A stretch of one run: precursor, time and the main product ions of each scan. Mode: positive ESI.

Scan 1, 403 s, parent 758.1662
184.073: 1000; 185.076: 24; 756.146: 23

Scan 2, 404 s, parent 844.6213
184.074: 197; 760.586: 35; 761.586: 336
786.602: 423; 834.599: 21; 835.606: 42
836.608: 29; 837.617: 16; 844.623: 1000

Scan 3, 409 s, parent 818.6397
184.073: 1000; 506.365: 45; 507.359: 43
677.546: 94; 760.584: 357; 810.601: 720

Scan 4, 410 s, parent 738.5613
203.181: 38; 269.230: 42; 280.298: 52
287.243: 21; 293.286: 49; 361.275: 1000
378.277: 634; 452.312: 36; 484.280: 77
579.503: 33; 597.526: 306; 720.526: 51

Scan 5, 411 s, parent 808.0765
146.982: 21; 184.072: 435; 185.075: 45
603.535: 48; 625.513: 205; 749.512: 249
786.600: 609; 787.601: 1000; 788.610: 416
808.073: 62

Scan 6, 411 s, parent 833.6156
184.074: 124; 628.535: 117; 649.522: 133
650.522: 1000; 773.511: 131; 774.512: 992

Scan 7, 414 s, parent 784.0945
125.000: 22; 184.073: 1000; 185.076: 62
782.567: 24

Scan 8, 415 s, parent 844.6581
184.074: 123; 786.602: 1000; 844.647: 266

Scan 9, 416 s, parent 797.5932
184.074: 1000; 185.077: 111; 625.518: 69
656.561: 29; 749.510: 88; 786.603: 653
787.608: 29

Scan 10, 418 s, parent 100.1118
53.042: 37; 55.058: 1000; 83.088: 899
100.114: 944

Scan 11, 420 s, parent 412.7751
100.113: 22; 162.943: 35; 163.021: 28
319.194: 1000; 321.216: 40; 323.220: 30
347.233: 41; 412.779: 244

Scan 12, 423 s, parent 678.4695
264.270: 27; 493.256: 68; 537.526: 332
549.311: 116; 580.545: 187; 605.375: 179
661.440: 1000; 678.472: 73

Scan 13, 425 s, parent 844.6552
184.072: 243; 659.598: 35; 785.543: 34
786.602: 1000

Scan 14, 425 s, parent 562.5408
89.061: 55; 133.087: 74; 177.113: 30
195.122: 349; 363.310: 56; 377.321: 36
517.471: 67; 527.434: 25; 562.544: 1000

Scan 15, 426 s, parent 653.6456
100.113: 25; 101.113: 37; 102.128: 97
252.270: 26; 264.269: 242; 265.272: 219
266.276: 92; 283.281: 47; 517.523: 35
518.515: 48; 518.533: 42; 534.527: 387
535.534: 388; 536.534: 1000; 552.541: 253
553.535: 95; 554.543: 271; 653.649: 491

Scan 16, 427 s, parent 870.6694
184.074: 100; 812.621: 1000; 870.673: 183

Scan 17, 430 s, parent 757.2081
184.074: 1000; 185.080: 57; 308.306: 25
363.288: 67; 366.293: 54; 488.287: 46
605.316: 52; 614.548: 145; 615.547: 52
615.560: 87

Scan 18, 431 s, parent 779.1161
184.073: 44; 354.279: 32; 387.278: 23
389.311: 160; 390.276: 86; 390.305: 65
392.296: 41; 558.567: 23; 637.557: 1000
638.559: 726; 743.636: 23; 762.601: 145
772.627: 21; 773.630: 35; 779.106: 331

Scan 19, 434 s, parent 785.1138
184.073: 1000; 579.535: 20; 725.510: 36
762.601: 35; 767.645: 40; 783.152: 27

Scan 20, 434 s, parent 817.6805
184.074: 149; 185.080: 12; 186.078: 10
219.179: 6; 465.343: 17; 579.526: 10
584.571: 10; 604.594: 7; 632.586: 8
634.615: 31; 758.590: 19; 758.616: 28
759.576: 46; 759.640: 122; 760.592: 13
761.571: 8; 761.601: 38; 764.532: 6
788.089: 6; 788.110: 8; 799.673: 10
811.666: 36; 817.672: 1000

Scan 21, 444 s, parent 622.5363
133.098: 21; 135.115: 20; 264.270: 97
282.274: 26; 323.257: 28; 325.275: 282
327.290: 53; 337.278: 335; 339.294: 43
586.597: 45; 587.505: 1000; 604.605: 184
605.305: 25; 605.516: 209; 622.544: 776

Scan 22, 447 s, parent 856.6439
184.073: 136; 796.635: 33; 797.519: 12
797.626: 6; 798.636: 297; 856.644: 1000

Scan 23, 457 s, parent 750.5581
88.114: 136; 184.073: 379; 185.076: 113
186.078: 64; 361.266: 32; 551.332: 23
579.542: 70; 607.407: 48; 663.453: 19
748.220: 30; 750.564: 1000

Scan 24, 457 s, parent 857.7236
184.073: 196; 758.566: 29; 799.669: 1000
857.721: 197

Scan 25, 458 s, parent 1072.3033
207.028: 10; 209.008: 10; 266.997: 25
281.049: 49; 281.062: 11; 341.014: 29
341.034: 8; 355.067: 168; 371.100: 129
415.036: 45; 429.089: 75; 445.125: 133
503.090: 19; 503.110: 51; 519.138: 10
1037.234: 7; 1037.293: 107; 1072.306: 1000

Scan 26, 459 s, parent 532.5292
55.019: 35; 89.007: 17; 89.062: 92
115.022: 32; 133.086: 46; 143.016: 198
151.097: 531; 161.024: 61; 319.289: 25
329.212: 423; 333.310: 42; 515.413: 800
532.532: 1000

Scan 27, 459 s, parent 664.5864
100.110: 18; 252.267: 28; 264.264: 48
281.297: 39; 282.274: 30; 327.339: 96
377.251: 17; 408.393: 36; 439.199: 98
440.223: 37; 495.265: 124; 496.257: 65
496.279: 126; 551.334: 83; 552.333: 319
565.558: 119; 565.580: 283; 608.392: 374
628.605: 22; 628.634: 29; 629.535: 262
646.586: 60; 646.616: 394; 646.657: 60
664.589: 1000

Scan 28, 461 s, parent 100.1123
53.043: 33; 55.057: 1000; 58.068: 26
83.087: 805; 100.114: 904

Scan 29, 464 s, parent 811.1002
124.999: 22; 146.984: 34; 184.074: 326
626.568: 41; 626.598: 31; 627.589: 718
628.590: 41; 750.580: 91; 751.581: 1000
752.586: 45; 776.598: 34; 786.582: 23
786.627: 46; 787.681: 23; 792.676: 40
808.052: 41; 808.594: 29; 811.094: 38

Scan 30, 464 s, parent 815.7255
125.000: 27; 184.073: 1000; 185.077: 358
186.078: 137; 797.677: 94; 813.082: 38

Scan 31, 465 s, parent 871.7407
184.073: 147; 813.683: 1000; 871.734: 182

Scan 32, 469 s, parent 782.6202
184.074: 1000; 337.273: 390; 361.278: 57
362.280: 106; 421.329: 55; 422.327: 69
446.341: 274; 599.497: 80; 641.584: 956
723.489: 96; 780.093: 81

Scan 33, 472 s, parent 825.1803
125.001: 37; 184.074: 1000; 185.077: 32
538.420: 23; 641.605: 35; 652.603: 79
653.601: 62; 765.594: 60; 776.596: 164
777.597: 138; 813.685: 670; 814.689: 603
819.653: 26; 825.168: 530

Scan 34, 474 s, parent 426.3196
81.071: 10; 83.084: 9; 86.098: 10
100.114: 92; 118.923: 22; 136.927: 8
162.946: 125; 222.019: 49; 240.027: 7
262.254: 74; 264.260: 11; 264.274: 13
295.204: 15; 327.216: 16; 376.394: 9
381.140: 9; 396.795: 22; 398.176: 9
406.337: 45; 417.316: 292; 426.321: 1000

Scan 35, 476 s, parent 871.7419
184.073: 147; 813.685: 1000; 871.735: 185

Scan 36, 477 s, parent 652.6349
59.063: 117; 59.073: 17; 95.085: 19
263.227: 16; 264.269: 16; 328.295: 12
337.275: 24; 339.290: 32; 353.258: 30
353.275: 79; 354.300: 24; 355.285: 516
355.319: 45; 379.282: 132; 381.327: 74
407.322: 48; 409.337: 13; 435.349: 153
437.370: 23; 463.368: 108; 465.377: 35
491.414: 119; 519.445: 173; 547.478: 77
552.579: 25; 553.574: 30; 575.504: 119
576.570: 70; 603.534: 58; 616.595: 24
617.536: 37; 617.566: 34; 634.606: 54
634.620: 43; 635.545: 41; 652.635: 1000

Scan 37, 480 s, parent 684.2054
147.065: 15; 207.032: 25; 221.084: 46
267.000: 20; 281.051: 32; 295.103: 12
324.991: 7; 341.018: 198; 355.071: 115
400.989: 17; 429.089: 266; 475.008: 10
489.064: 7; 684.204: 1000

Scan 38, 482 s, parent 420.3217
84.078: 8; 86.100: 8; 88.111: 14
136.934: 7; 149.021: 34; 149.029: 11
162.946: 89; 166.062: 7; 184.077: 24
185.081: 12; 222.022: 50; 254.185: 9
264.271: 113; 284.965: 15; 284.983: 10
309.060: 15; 313.009: 23; 325.040: 112
337.198: 5; 337.227: 37; 343.052: 16
357.194: 16; 385.340: 23; 392.326: 17
403.131: 12; 403.258: 6; 411.313: 197
420.322: 1000

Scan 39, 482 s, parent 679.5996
59.063: 264; 60.062: 5; 262.254: 21
266.288: 13; 379.295: 14; 380.294: 38
381.299: 15; 382.302: 31; 383.315: 6
384.314: 10; 408.313: 5; 489.402: 12
490.381: 11; 490.407: 11; 492.404: 8
578.597: 6; 579.567: 8; 579.602: 11
580.587: 35; 581.552: 17; 602.516: 6
602.598: 29; 603.589: 24; 661.639: 7
662.550: 25; 677.446: 23; 679.591: 1000

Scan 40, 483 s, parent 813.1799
125.000: 27; 184.073: 1000; 185.075: 21
640.600: 34; 641.612: 32; 764.587: 87
764.624: 31; 765.606: 62; 795.685: 30
801.688: 560; 802.690: 476

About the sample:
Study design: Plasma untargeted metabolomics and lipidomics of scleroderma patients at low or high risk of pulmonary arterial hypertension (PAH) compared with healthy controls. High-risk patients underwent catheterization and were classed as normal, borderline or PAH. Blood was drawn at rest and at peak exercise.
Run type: pooled QC
Method: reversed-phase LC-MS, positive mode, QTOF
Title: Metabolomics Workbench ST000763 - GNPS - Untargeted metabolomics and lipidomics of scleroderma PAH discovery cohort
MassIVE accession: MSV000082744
